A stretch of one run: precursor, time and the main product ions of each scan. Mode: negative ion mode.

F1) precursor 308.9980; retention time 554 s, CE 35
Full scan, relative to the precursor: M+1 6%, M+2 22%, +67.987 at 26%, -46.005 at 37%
80.9649; 88,
92.9953; 93,
116.9952; 67,
140.9951; 65,
154.9916; 135,
204.9884; 999,
224.9949; 215,
240.9885; 117,
268.9833; 78,
288.9891; 80

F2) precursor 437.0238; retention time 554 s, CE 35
68.9953; 602,
112.9850; 787,
128.9959; 403,
216.9888; 558,
240.9886; 401,
252.9888; 777,
268.9833; 402,
272.9948; 999,
290.9855; 392,
293.0012; 648

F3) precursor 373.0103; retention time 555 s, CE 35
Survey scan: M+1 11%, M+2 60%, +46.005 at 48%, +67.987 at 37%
68.9953; 159,
92.9952; 169,
108.9900; 150,
178.9920; 208,
192.9884; 126,
216.9884; 236,
228.9884; 999,
248.9947; 622,
266.9853; 187,
269.0010; 221

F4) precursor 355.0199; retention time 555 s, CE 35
92.9952; 188,
178.9919; 173,
190.9917; 627,
204.9884; 194,
210.9978; 999,
228.9883; 386,
231.0039; 658,
251.0103; 211,
266.9851; 364,
314.9865; 184

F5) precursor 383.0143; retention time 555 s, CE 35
92.9952; 463,
108.9900; 347,
116.9952; 400,
178.9919; 507,
190.9917; 664,
210.9980; 538,
218.9863; 801,
228.9887; 429,
238.9926; 999,
258.9984; 524

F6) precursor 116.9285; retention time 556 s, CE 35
73.0290; 17,
99.9252; 999,
100.9253; 10,
116.9279; 587

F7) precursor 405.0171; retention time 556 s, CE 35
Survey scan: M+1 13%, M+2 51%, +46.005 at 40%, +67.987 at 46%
68.9953; 169,
92.9952; 272,
112.9849; 289,
204.9888; 201,
228.9886; 165,
240.9885; 999,
260.9947; 538,
278.9850; 193,
281.0006; 403,
324.9902; 189

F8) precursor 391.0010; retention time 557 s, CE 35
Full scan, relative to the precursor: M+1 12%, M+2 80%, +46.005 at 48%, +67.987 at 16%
92.9952; 587,
116.9951; 530,
154.9918; 488,
170.9866; 598,
178.9920; 492,
214.9922; 480,
216.9885; 879,
244.9834; 609,
262.9924; 548,
266.9847; 999

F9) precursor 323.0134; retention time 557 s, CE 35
78.9586; 999,
92.9952; 323,
96.9690; 456,
116.9950; 195,
146.9604; 301,
174.9552; 181,
178.9917; 612,
198.9979; 554,
216.9883; 236,
219.0040; 339

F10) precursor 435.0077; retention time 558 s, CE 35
68.9953; 321,
78.9586; 426,
92.9952; 334,
112.9849; 472,
152.9952; 999,
170.9867; 356,
240.9890; 502,
268.9831; 457,
290.9856; 398,
306.9800; 337

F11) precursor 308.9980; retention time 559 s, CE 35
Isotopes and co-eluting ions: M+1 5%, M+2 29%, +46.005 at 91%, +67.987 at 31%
68.9954; 90,
80.9648; 91,
92.9954; 118,
116.9953; 98,
130.9920; 131,
154.9919; 132,
173.0010; 88,
204.9885; 999,
224.9946; 352,
240.9879; 146

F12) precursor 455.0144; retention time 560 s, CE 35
68.9953; 492,
92.9952; 523,
112.9849; 978,
170.9867; 630,
240.9883; 564,
268.9828; 467,
286.9930; 369,
288.9890; 376,
290.9855; 999,
310.9914; 527

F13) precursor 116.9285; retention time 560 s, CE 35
73.0290; 21,
99.9252; 999,
116.9279; 565

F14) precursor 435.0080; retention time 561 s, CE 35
68.9953; 452,
78.9585; 377,
92.9951; 372,
112.9849; 596,
152.9951; 999,
170.9866; 503,
216.9884; 360,
240.9883; 460,
288.9888; 362,
290.9856; 676

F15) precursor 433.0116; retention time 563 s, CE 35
78.9585; 299,
152.9951; 999,
228.9884; 136,
229.0073; 162,
240.9883; 204,
249.0136; 125,
256.9835; 108,
268.9831; 137,
288.9894; 169,
306.9799; 100

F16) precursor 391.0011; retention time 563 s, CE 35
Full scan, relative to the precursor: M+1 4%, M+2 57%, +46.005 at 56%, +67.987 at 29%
92.9952; 454,
108.9901; 324,
116.9952; 270,
146.9868; 280,
170.9868; 281,
174.9553; 356,
216.9884; 670,
244.9833; 277,
266.9852; 999,
302.9855; 292

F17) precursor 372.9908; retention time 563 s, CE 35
83.9304; 176,
108.9901; 139,
178.9921; 186,
192.9888; 114,
216.9887; 205,
228.9888; 999,
248.9952; 598,
264.9893; 146,
266.9858; 311,
269.0014; 197

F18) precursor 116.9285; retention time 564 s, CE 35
73.0290; 16,
99.9252; 999,
100.9252; 11,
116.9278; 607

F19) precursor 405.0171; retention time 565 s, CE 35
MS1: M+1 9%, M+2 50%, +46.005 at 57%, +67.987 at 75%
92.9951; 161,
116.9951; 152,
146.9869; 157,
204.9886; 148,
240.9884; 999,
260.9944; 708,
276.9883; 178,
278.9849; 298,
281.0004; 426,
296.9952; 157

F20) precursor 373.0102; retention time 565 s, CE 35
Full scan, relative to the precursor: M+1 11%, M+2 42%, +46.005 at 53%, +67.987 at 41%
83.9305; 147,
108.9902; 111,
178.9921; 179,
216.9888; 192,
228.9888; 999,
248.9953; 559,
264.9886; 122,
266.9857; 251,
269.0015; 206,
292.9843; 107

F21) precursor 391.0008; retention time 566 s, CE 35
92.9952; 361,
128.9960; 273,
146.9866; 297,
170.9867; 267,
174.9553; 417,
216.9884; 749,
244.9835; 260,
266.9852; 999,
286.9917; 303,
302.9846; 297

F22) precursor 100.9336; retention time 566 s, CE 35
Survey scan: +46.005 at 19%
41.0029; 50,
42.9379; 19,
57.0341; 83,
83.9303; 620,
100.9330; 999

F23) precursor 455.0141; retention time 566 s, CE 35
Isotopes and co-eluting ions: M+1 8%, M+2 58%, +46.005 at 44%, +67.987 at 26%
94.9943; 371,
112.9849; 649,
116.9951; 380,
146.9868; 357,
216.9886; 360,
240.9888; 498,
268.9829; 415,
278.9856; 440,
290.9853; 999,
310.9913; 510

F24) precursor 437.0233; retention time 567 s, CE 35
68.9953; 296,
112.9849; 454,
152.9955; 336,
216.9885; 299,
240.9889; 418,
252.9884; 885,
272.9946; 929,
290.9849; 588,
293.0008; 459,
391.2839; 999

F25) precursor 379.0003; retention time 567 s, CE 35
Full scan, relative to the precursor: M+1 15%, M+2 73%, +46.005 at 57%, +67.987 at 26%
68.9953; 229,
78.9586; 999,
92.9952; 185,
108.9900; 254,
112.9850; 234,
140.9951; 219,
178.9920; 186,
252.9881; 215,
290.9850; 469,
318.9802; 285

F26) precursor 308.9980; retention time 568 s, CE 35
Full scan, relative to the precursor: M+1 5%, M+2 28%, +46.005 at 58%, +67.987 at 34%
80.9649; 77,
92.9953; 79,
96.9596; 71,
116.9952; 129,
154.9918; 96,
204.9884; 999,
224.9944; 188,
240.9885; 117,
242.9851; 154,
268.9830; 86

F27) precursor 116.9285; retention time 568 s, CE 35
73.0290; 19,
99.9252; 999,
100.9253; 11,
116.9279; 586

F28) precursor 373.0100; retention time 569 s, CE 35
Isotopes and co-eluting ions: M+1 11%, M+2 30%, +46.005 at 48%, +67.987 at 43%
68.9953; 87,
108.9901; 89,
112.9851; 88,
178.9923; 112,
216.9889; 149,
228.9889; 999,
248.9952; 599,
264.9889; 91,
266.9858; 281,
269.0014; 248

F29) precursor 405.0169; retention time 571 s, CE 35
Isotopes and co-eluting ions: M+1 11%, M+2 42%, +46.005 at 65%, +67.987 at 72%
92.9952; 137,
112.9850; 128,
204.9884; 129,
240.9884; 999,
260.9945; 708,
276.9883; 158,
278.9848; 229,
281.0005; 372,
304.9831; 145,
324.9898; 140

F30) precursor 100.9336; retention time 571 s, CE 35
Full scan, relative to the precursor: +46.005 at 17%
41.0028; 40,
57.0341; 83,
83.9304; 625,
100.9330; 999

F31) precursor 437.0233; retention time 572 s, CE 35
112.9850; 215,
152.9956; 304,
216.9886; 277,
240.9887; 300,
252.9884; 920,
272.9944; 999,
288.9886; 277,
290.9851; 459,
293.0010; 526,
313.0066; 229

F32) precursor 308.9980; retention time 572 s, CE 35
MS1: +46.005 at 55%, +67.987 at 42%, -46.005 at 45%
116.9952; 93,
154.9920; 131,
204.9883; 999,
224.9946; 238,
228.9886; 96,
240.9897; 83,
247.2053; 121,
265.2161; 140,
268.9834; 66,
291.1956; 93

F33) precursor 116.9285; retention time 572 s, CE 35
73.0290; 17,
99.9252; 999,
100.9254; 10,
116.9279; 582

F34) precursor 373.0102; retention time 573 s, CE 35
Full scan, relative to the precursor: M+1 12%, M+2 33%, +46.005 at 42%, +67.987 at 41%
83.9303; 144,
178.9915; 123,
198.9979; 81,
216.9885; 121,
228.9882; 999,
248.9944; 634,
264.9883; 116,
266.9849; 205,
269.0005; 258,
292.9837; 80

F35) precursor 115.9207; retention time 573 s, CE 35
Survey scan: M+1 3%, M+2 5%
41.9981; 40,
72.0409; 10,
73.8809; 11,
83.9303; 31,
99.9252; 999,
115.9200; 448

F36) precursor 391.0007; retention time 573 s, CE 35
68.9953; 178,
116.9952; 191,
174.9552; 189,
216.9883; 626,
254.9854; 187,
255.8377; 286,
266.9851; 999,
286.9913; 257,
304.9823; 174,
330.9802; 176

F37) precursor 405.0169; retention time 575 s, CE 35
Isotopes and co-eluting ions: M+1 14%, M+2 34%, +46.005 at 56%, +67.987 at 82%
68.9953; 114,
92.9952; 115,
116.9952; 114,
240.9884; 999,
260.9944; 636,
278.9849; 170,
281.0005; 374,
301.0078; 87,
304.9840; 107,
324.9888; 106

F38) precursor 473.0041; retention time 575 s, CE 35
68.9953; 740,
87.0081; 771,
92.9951; 838,
112.9851; 999,
146.9866; 778,
216.9884; 770,
228.9886; 979,
256.9837; 694,
306.9793; 802,
328.9820; 933

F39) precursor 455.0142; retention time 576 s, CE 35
68.9953; 287,
112.9850; 435,
146.9869; 300,
240.9883; 298,
278.9846; 325,
290.9852; 999,
310.9917; 470,
326.9852; 323,
328.9818; 325,
330.9980; 328

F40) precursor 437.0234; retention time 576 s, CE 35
112.9850; 242,
152.9954; 233,
252.9885; 728,
266.9855; 215,
268.9831; 186,
272.9945; 999,
290.9851; 400,
293.0010; 465,
313.0080; 195,
356.9768; 233

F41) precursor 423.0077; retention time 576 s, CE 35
68.9954; 177,
112.9850; 232,
192.9888; 181,
266.9853; 305,
278.9849; 999,
298.9916; 425,
314.9853; 243,
316.9820; 213,
318.9987; 229,
342.9803; 195

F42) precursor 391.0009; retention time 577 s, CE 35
116.9952; 213,
174.9553; 286,
216.9883; 582,
228.8607; 320,
229.8590; 233,
255.8378; 388,
264.9887; 206,
266.9852; 999,
286.9914; 273,
304.9817; 214

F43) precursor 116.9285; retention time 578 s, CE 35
73.0290; 15,
99.9252; 999,
100.9253; 11,
116.9279; 566

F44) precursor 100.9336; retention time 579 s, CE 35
41.0029; 18,
57.0341; 63,
59.9762; 16,
83.9304; 599,
92.8792; 17,
100.9330; 999

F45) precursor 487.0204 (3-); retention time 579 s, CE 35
113.0237; 521,
302.9856; 539,
322.9914; 999,
340.9817; 497,
342.9977; 764,
363.0036; 540,
386.9861; 589,
406.9933; 659,
467.0111; 452,
487.0180; 926

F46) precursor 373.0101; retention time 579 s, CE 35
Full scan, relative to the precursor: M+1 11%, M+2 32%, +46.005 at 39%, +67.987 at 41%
83.9304; 179,
178.9922; 158,
198.9984; 88,
216.9889; 101,
228.9888; 999,
248.9952; 690,
264.9890; 102,
266.9857; 122,
269.0014; 280,
292.9849; 81

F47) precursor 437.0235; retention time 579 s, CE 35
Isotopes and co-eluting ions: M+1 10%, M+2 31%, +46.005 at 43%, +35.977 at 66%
112.9850; 266,
152.9954; 175,
216.9886; 232,
252.9883; 898,
266.9849; 205,
272.9944; 999,
290.9853; 306,
293.0010; 589,
313.0072; 259,
336.9891; 181

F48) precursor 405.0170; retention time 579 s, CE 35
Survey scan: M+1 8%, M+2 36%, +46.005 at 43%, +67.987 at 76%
92.9952; 101,
112.9850; 104,
216.9896; 96,
240.9889; 999,
260.9950; 641,
276.9895; 93,
278.9858; 129,
281.0013; 420,
301.0078; 135,
324.9913; 102

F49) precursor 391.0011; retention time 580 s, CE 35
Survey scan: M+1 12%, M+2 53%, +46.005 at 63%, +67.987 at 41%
92.9953; 183,
153.9129; 142,
174.9554; 200,
216.9884; 493,
228.8608; 262,
255.8380; 304,
264.9886; 180,
266.9851; 999,
286.9914; 215,
304.9820; 194

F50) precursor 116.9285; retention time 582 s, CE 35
73.0290; 16,
99.9252; 999,
100.9253; 14,
116.9279; 561

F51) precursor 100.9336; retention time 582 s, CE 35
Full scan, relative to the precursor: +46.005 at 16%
41.0145; 17,
55.8916; 19,
57.0341; 67,
59.0136; 18,
62.0916; 18,
83.9304; 699,
100.9330; 999

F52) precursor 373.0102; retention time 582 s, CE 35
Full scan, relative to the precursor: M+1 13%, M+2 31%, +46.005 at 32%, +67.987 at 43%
83.9305; 237,
92.9953; 83,
178.9922; 141,
198.9984; 74,
216.9890; 76,
228.9889; 999,
248.9952; 744,
264.9893; 85,
266.9856; 94,
269.0015; 254

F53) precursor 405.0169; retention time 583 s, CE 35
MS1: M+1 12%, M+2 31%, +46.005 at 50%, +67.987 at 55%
68.9954; 85,
116.9951; 75,
128.9963; 87,
240.9884; 999,
260.9946; 699,
276.9884; 98,
278.9850; 126,
281.0005; 425,
301.0072; 144,
324.9895; 121

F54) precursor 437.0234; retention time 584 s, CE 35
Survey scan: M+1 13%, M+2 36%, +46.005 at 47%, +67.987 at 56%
92.9953; 156,
108.9901; 155,
112.9850; 257,
216.9884; 196,
252.9886; 765,
266.9845; 210,
272.9944; 999,
290.9853; 264,
293.0009; 605,
313.0070; 209

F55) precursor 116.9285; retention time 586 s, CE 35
73.0290; 18,
99.9252; 999,
100.9254; 11,
116.9279; 586

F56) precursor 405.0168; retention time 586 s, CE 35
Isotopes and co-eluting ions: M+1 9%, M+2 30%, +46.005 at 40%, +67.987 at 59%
68.9954; 76,
92.9953; 75,
112.9851; 72,
204.9894; 72,
240.9888; 999,
260.9951; 699,
276.9896; 91,
281.0015; 389,
301.0081; 103,
324.9900; 102

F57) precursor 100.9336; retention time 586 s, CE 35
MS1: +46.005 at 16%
41.0028; 36,
47.9528; 17,
57.0341; 62,
83.9303; 632,
100.9330; 999

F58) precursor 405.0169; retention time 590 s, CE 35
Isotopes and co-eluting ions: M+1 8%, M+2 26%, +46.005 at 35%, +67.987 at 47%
92.9953; 92,
112.9850; 84,
116.9953; 94,
240.9884; 999,
260.9943; 700,
276.9888; 79,
278.9850; 74,
281.0003; 439,
301.0071; 109,
324.9896; 95

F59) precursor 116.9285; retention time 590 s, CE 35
73.0290; 17,
99.9252; 999,
100.9253; 17,
116.9279; 607

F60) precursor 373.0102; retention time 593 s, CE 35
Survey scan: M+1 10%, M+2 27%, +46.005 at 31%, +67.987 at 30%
68.9954; 63,
83.9305; 154,
84.9306; 94,
92.9954; 82,
178.9922; 125,
198.9983; 105,
228.9889; 999,
248.9952; 705,
266.9857; 75,
269.0015; 284

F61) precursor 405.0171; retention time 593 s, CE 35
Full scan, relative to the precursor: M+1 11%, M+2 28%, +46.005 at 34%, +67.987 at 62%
68.9953; 85,
92.9953; 83,
112.9851; 75,
238.9931; 83,
240.9890; 999,
260.9952; 626,
278.9865; 72,
281.0014; 452,
301.0089; 91,
304.9842; 75

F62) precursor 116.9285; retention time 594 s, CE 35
73.0290; 15,
99.9252; 999,
100.9254; 14,
116.9279; 570

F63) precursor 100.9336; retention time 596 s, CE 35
41.0029; 19,
57.0341; 56,
83.9303; 613,
100.9330; 999

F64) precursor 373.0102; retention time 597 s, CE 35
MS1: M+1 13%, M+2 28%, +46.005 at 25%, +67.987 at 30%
83.9304; 204,
84.9306; 68,
87.0083; 84,
92.9952; 83,
178.9921; 124,
198.9986; 102,
228.9888; 999,
248.9951; 692,
264.9892; 77,
269.0015; 270

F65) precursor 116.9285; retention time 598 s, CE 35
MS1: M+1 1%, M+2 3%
73.0290; 21,
99.9252; 999,
100.9254; 13,
116.9279; 599

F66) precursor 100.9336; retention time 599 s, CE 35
41.0029; 33,
57.0342; 34,
83.9303; 701,
100.9330; 999

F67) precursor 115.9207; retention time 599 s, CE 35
41.9981; 19,
83.9304; 41,
99.9252; 999,
115.9200; 510

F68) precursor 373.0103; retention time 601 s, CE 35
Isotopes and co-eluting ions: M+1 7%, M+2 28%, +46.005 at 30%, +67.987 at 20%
83.9305; 167,
84.9306; 88,
87.0083; 65,
92.9953; 67,
178.9922; 124,
198.9982; 92,
228.9889; 999,
248.9952; 691,
264.9896; 78,
269.0015; 273

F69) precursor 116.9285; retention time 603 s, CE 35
73.0290; 18,
99.9252; 999,
100.9254; 14,
116.9279; 547

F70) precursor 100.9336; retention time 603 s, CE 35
41.0028; 23,
42.9019; 15,
57.0340; 54,
83.9303; 695,
100.9330; 999

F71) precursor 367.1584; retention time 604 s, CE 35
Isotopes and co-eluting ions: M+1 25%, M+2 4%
96.9595; 999,
367.1574; 128

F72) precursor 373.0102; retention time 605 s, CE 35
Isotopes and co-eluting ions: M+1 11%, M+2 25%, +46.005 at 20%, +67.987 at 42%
83.9304; 161,
84.9306; 67,
87.0084; 61,
92.9954; 57,
178.9920; 131,
228.9889; 999,
248.9951; 609,
264.9890; 71,
269.0013; 274,
312.9906; 62

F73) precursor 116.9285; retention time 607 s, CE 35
73.0290; 18,
99.9252; 999,
100.9253; 15,
116.9279; 563

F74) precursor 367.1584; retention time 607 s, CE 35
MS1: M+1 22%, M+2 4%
96.9595; 999,
367.1575; 137

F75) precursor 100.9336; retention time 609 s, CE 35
41.0029; 27,
43.0504; 14,
57.0341; 53,
83.9304; 694,
88.0247; 18,
89.9546; 15,
100.9330; 999

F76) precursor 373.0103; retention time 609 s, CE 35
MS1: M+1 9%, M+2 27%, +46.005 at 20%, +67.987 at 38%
83.9304; 189,
87.0083; 80,
92.9954; 90,
178.9924; 128,
198.9984; 106,
216.9891; 82,
228.9889; 999,
248.9952; 808,
269.0016; 251,
312.9904; 79

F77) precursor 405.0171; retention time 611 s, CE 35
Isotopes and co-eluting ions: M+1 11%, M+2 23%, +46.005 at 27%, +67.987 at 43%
68.9954; 79,
112.9852; 115,
204.9893; 68,
231.0045; 83,
240.9888; 999,
254.9856; 73,
260.9951; 692,
281.0012; 426,
301.0077; 107,
324.9912; 69

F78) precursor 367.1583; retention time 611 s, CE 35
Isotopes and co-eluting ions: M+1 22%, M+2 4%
96.9595; 999,
367.1575; 141

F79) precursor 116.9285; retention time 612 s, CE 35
73.0290; 20,
99.9252; 999,
100.9254; 18,
116.9279; 562

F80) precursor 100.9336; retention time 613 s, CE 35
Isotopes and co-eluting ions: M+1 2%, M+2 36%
41.0029; 18,
45.0514; 13,
52.9954; 14,
57.0341; 47,
58.9307; 15,
73.0475; 14,
83.9304; 687,
100.9330; 999

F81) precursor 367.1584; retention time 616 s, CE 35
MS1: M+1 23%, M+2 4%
96.9595; 999,
367.1575; 139

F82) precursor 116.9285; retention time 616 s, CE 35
73.0290; 23,
99.9252; 999,
100.9253; 17,
116.9279; 579

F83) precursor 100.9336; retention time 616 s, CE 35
41.0029; 31,
53.9181; 16,
57.0341; 53,
63.0704; 16,
83.9304; 696,
98.0774; 15,
100.9330; 999

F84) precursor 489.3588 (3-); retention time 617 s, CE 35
178.2934; 16,
341.8563; 18,
388.9827; 14,
408.9893; 15,
427.3575; 17,
445.3680; 20,
453.3363; 17,
468.9909; 12,
471.3466; 95,
489.3568; 999

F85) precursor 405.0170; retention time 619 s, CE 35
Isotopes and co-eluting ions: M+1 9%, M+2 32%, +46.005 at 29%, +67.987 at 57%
92.9952; 87,
190.9923; 60,
204.9888; 66,
228.9884; 69,
231.0050; 84,
240.9888; 999,
260.9949; 729,
281.0011; 424,
301.0079; 143,
304.9843; 74

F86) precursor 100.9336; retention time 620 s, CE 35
41.0029; 14,
53.0030; 14,
54.0204; 15,
57.0341; 40,
67.9840; 14,
83.9303; 677,
100.9330; 999

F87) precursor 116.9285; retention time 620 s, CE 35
73.0290; 23,
99.9252; 999,
100.9253; 18,
116.9279; 543

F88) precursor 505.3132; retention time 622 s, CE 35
78.9586; 110,
152.9952; 39,
168.0425; 46,
224.0687; 119,
225.0721; 50,
279.2321; 467,
280.2355; 999,
281.2386; 28,
340.9827; 46,
505.3125; 112

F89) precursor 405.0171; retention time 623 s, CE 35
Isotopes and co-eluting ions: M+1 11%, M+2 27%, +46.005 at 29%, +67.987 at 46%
112.9852; 84,
231.0044; 67,
240.9888; 999,
254.9859; 109,
260.9951; 809,
276.9897; 72,
281.0012; 580,
296.9949; 70,
301.0080; 93,
324.9904; 83

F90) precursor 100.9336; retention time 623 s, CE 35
44.9059; 15,
57.0341; 59,
83.9304; 722,
100.9330; 999

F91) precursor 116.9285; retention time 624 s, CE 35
73.0290; 25,
99.9252; 999,
100.9253; 25,
116.9279; 592

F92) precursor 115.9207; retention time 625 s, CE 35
41.9981; 21,
44.0137; 12,
83.9304; 43,
99.9252; 999,
115.9201; 487

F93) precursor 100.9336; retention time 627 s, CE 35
41.0029; 23,
57.0341; 53,
61.0209; 14,
83.9304; 663,
100.9330; 999

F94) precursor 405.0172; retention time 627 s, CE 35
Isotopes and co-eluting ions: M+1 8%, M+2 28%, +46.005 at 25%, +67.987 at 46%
68.9953; 79,
92.9954; 61,
240.9889; 999,
254.9853; 62,
260.9951; 763,
276.9894; 61,
278.9860; 75,
281.0012; 503,
301.0082; 122,
304.9846; 60

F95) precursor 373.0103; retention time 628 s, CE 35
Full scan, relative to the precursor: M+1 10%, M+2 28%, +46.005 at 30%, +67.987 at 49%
83.9304; 199,
112.9851; 81,
178.9922; 128,
198.9983; 87,
216.9893; 113,
228.9888; 999,
248.9951; 717,
264.9888; 108,
266.9862; 96,
269.0013; 259

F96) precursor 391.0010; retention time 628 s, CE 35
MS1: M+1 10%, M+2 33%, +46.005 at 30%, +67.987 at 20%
116.9953; 140,
153.9133; 204,
216.9886; 426,
228.8613; 234,
229.8590; 283,
239.8549; 208,
255.8383; 511,
255.8502; 137,
266.9856; 999,
286.9918; 280

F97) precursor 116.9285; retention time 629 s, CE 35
73.0290; 28,
99.9252; 999,
100.9253; 22,
116.9279; 552

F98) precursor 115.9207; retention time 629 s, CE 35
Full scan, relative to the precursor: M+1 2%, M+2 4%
41.9981; 14,
83.9303; 42,
99.9252; 999,
115.9201; 525

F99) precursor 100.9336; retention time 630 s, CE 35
41.0029; 25,
44.0281; 12,
57.0341; 59,
57.0358; 17,
83.9304; 597,
100.9331; 999

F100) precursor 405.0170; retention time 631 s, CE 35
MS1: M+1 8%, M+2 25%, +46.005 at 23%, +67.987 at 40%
112.9851; 76,
231.0047; 83,
240.9889; 999,
254.9859; 104,
256.9836; 68,
260.9951; 642,
278.9860; 75,
281.0012; 442,
296.9961; 59,
301.0082; 99

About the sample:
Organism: Homo sapiens
Instrument: Thermo Orbitrap Fusion Lumos Tribrid
Study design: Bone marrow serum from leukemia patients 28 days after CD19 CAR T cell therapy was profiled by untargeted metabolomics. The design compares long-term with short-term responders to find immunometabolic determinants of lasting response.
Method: reversed-phase negative
Clinical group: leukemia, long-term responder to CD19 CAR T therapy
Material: bone marrow serum
Treatment: CD19 CAR T cell therapy
Time: day 28 after CAR T infusion
Title: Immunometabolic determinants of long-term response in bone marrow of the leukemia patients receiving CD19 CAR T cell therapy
